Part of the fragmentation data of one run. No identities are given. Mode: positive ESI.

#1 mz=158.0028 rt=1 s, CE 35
97.051 = 57
100.971 = 2
107.035 = 24
113.072 = 1
115.116 = 10
117.024 = 100
118.019 = 6
129.003 = 5
137.828 = 1
139.148 = 1

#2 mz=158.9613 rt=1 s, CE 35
97.030 = 100
107.060 = 14
113.022 = 1
115.044 = 17
116.998 = 55
118.033 = 9
128.966 = 8
137.983 = 1

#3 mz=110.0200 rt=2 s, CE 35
81.956 = 81
104.985 = 94
106.903 = 100

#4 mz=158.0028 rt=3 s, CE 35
95.020 = 4
97.054 = 61
101.077 = 2
107.030 = 26
113.044 = 2
115.098 = 10
117.043 = 100
117.971 = 6
128.952 = 5
138.136 = 1
139.126 = 1

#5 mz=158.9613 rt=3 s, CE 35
97.032 = 100
101.065 = 3
107.060 = 14
108.078 = 1
112.942 = 1
115.028 = 17
117.025 = 58
118.012 = 9
128.968 = 8

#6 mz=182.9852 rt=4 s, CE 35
139.005 = 6
141.966 = 100

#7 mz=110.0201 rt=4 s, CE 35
89.688 = 100
98.380 = 24

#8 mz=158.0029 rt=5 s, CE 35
97.036 = 70
101.016 = 2
106.992 = 27
114.151 = 3
115.093 = 12
117.013 = 100
117.995 = 6
129.066 = 6
137.128 = 1
139.165 = 2

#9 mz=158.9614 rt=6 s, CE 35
97.031 = 100
100.951 = 3
107.024 = 12
112.989 = 1
114.918 = 19
117.053 = 52
118.022 = 9
128.959 = 9

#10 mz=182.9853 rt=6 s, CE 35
123.167 = 1
139.079 = 6
141.991 = 100
159.907 = 1

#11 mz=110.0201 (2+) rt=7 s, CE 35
89.598 = 100
98.387 = 20

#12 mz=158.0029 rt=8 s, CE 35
95.035 = 5
97.030 = 69
101.000 = 2
107.017 = 27
113.033 = 1
114.995 = 12
117.050 = 100
118.007 = 6
128.954 = 5
139.081 = 2

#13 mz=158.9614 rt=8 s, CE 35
97.044 = 100
101.078 = 3
107.036 = 12
115.021 = 17
117.040 = 50
118.041 = 8
129.016 = 8
137.913 = 1

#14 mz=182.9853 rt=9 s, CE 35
139.086 = 6
141.950 = 100

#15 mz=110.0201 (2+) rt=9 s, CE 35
89.758 = 100
98.407 = 17

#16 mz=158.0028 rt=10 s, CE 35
95.047 = 5
97.029 = 65
101.094 = 2
107.063 = 27
112.871 = 2
114.086 = 2
115.018 = 11
117.003 = 100
118.036 = 6
129.051 = 5

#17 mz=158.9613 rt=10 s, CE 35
97.054 = 100
101.017 = 3
107.093 = 13
114.956 = 18
117.043 = 51
118.027 = 9
129.028 = 8
137.948 = 1

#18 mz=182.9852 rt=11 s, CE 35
139.010 = 5
141.942 = 100
159.863 = 2

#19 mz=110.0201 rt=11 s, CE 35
89.608 = 100
98.390 = 23

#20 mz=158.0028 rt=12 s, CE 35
95.066 = 4
97.026 = 61
101.057 = 3
107.045 = 25
113.120 = 1
114.120 = 2
115.048 = 10
117.037 = 100
118.119 = 5
129.079 = 7
139.185 = 1

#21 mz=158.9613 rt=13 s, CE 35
97.025 = 100
101.026 = 3
107.008 = 8
114.979 = 20
117.040 = 28
117.980 = 8
129.036 = 8

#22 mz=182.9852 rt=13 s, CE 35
123.218 = 1
139.049 = 5
141.987 = 100
159.731 = 2

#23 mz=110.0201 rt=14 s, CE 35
91.899 = 64
105.094 = 83
108.103 = 100

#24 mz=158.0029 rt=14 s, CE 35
97.035 = 74
101.021 = 2
107.049 = 25
112.977 = 1
115.014 = 12
117.007 = 100
117.987 = 6
128.951 = 7
137.156 = 1
139.125 = 1

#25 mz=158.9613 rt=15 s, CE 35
97.060 = 100
101.093 = 3
107.058 = 14
114.965 = 20
117.000 = 52
118.021 = 9
128.996 = 8

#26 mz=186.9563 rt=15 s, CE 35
88.123 = 1
97.022 = 17
115.094 = 31
125.003 = 25
129.010 = 10
136.057 = 1
143.077 = 21
145.950 = 100
163.983 = 8

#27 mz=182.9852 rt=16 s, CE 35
139.111 = 6
142.003 = 100
159.824 = 2

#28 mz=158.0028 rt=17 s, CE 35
94.998 = 4
97.063 = 69
101.074 = 2
107.049 = 26
112.996 = 1
115.041 = 10
117.045 = 100
118.030 = 6
129.073 = 5
138.044 = 1

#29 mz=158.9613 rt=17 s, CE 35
97.040 = 100
101.058 = 3
107.070 = 11
114.142 = 1
115.010 = 18
117.010 = 45
118.013 = 9
128.987 = 8
138.087 = 1

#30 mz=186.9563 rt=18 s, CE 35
97.064 = 16
115.013 = 29
124.990 = 24
129.064 = 9
135.926 = 1
142.946 = 23
145.972 = 100
163.958 = 8

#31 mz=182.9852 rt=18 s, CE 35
139.128 = 6
142.022 = 100
159.842 = 1

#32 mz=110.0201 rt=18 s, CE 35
89.717 = 100
98.427 = 19

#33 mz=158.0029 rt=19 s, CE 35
95.032 = 4
97.070 = 65
101.083 = 2
107.116 = 27
113.113 = 2
114.076 = 3
115.056 = 10
116.085 = 2
117.037 = 100
118.032 = 6
129.027 = 6
137.846 = 2

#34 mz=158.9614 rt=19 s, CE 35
97.043 = 100
101.068 = 3
107.050 = 10
114.959 = 19
116.993 = 38
118.012 = 8
129.023 = 9
138.074 = 1

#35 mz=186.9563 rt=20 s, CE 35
88.106 = 1
97.035 = 16
115.020 = 28
124.971 = 23
129.056 = 8
136.012 = 1
142.977 = 22
145.967 = 100
164.011 = 8

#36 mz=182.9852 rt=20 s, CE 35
139.030 = 5
141.980 = 100
159.964 = 1

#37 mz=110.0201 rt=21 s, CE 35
82.027 = 100
93.092 = 30
106.941 = 82

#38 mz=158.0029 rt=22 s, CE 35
95.033 = 4
97.024 = 76
101.091 = 2
107.066 = 24
114.862 = 15
117.030 = 100
117.990 = 7
129.007 = 7
136.164 = 1
137.955 = 1
139.070 = 1

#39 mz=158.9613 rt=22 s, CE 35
97.035 = 100
101.041 = 4
107.041 = 12
114.999 = 19
117.039 = 47
117.989 = 8
128.984 = 8
138.081 = 1

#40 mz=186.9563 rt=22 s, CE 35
88.092 = 1
97.114 = 18
115.031 = 30
125.072 = 25
128.984 = 10
136.160 = 2
142.894 = 24
145.943 = 100
163.906 = 9

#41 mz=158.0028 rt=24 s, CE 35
95.121 = 4
97.036 = 67
101.053 = 2
107.057 = 28
115.083 = 13
116.102 = 2
117.026 = 100
118.056 = 6
128.935 = 5

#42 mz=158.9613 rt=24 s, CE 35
97.071 = 100
101.073 = 3
107.040 = 13
115.022 = 16
117.068 = 51
118.113 = 8
129.024 = 8
138.004 = 1

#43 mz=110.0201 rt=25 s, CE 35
65.930 = 50
104.855 = 100
105.945 = 31

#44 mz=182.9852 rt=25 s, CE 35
139.054 = 5
141.994 = 100
159.902 = 1

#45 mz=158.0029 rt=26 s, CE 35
95.112 = 5
97.055 = 83
101.075 = 3
107.040 = 24
112.896 = 1
115.025 = 14
117.032 = 100
117.993 = 7
129.015 = 6
136.838 = 1
137.926 = 1
139.112 = 2

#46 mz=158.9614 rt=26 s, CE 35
97.032 = 100
101.067 = 3
107.074 = 9
114.943 = 18
117.063 = 38
118.015 = 8
129.043 = 8
138.004 = 1

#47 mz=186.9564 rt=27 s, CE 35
88.078 = 1
97.016 = 18
115.005 = 33
124.963 = 26
129.044 = 10
135.937 = 2
142.903 = 24
145.973 = 100
163.905 = 9

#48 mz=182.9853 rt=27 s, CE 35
139.089 = 6
141.960 = 100
159.901 = 2

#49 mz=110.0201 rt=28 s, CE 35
89.697 = 100
98.439 = 20

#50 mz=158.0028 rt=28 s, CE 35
95.095 = 5
97.064 = 71
101.055 = 2
107.010 = 26
113.097 = 1
115.013 = 13
117.046 = 100
118.059 = 7
129.048 = 7
138.016 = 1
139.093 = 1

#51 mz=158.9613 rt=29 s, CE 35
97.003 = 100
101.042 = 3
107.032 = 7
114.944 = 19
117.012 = 24
118.008 = 8
128.955 = 8

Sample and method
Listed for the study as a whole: Physcomitrium patens, blank sample
Acquired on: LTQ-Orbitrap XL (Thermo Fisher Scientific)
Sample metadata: strain: Gransden; tissue: gametophore; organism: Physcomitrium patens
Study: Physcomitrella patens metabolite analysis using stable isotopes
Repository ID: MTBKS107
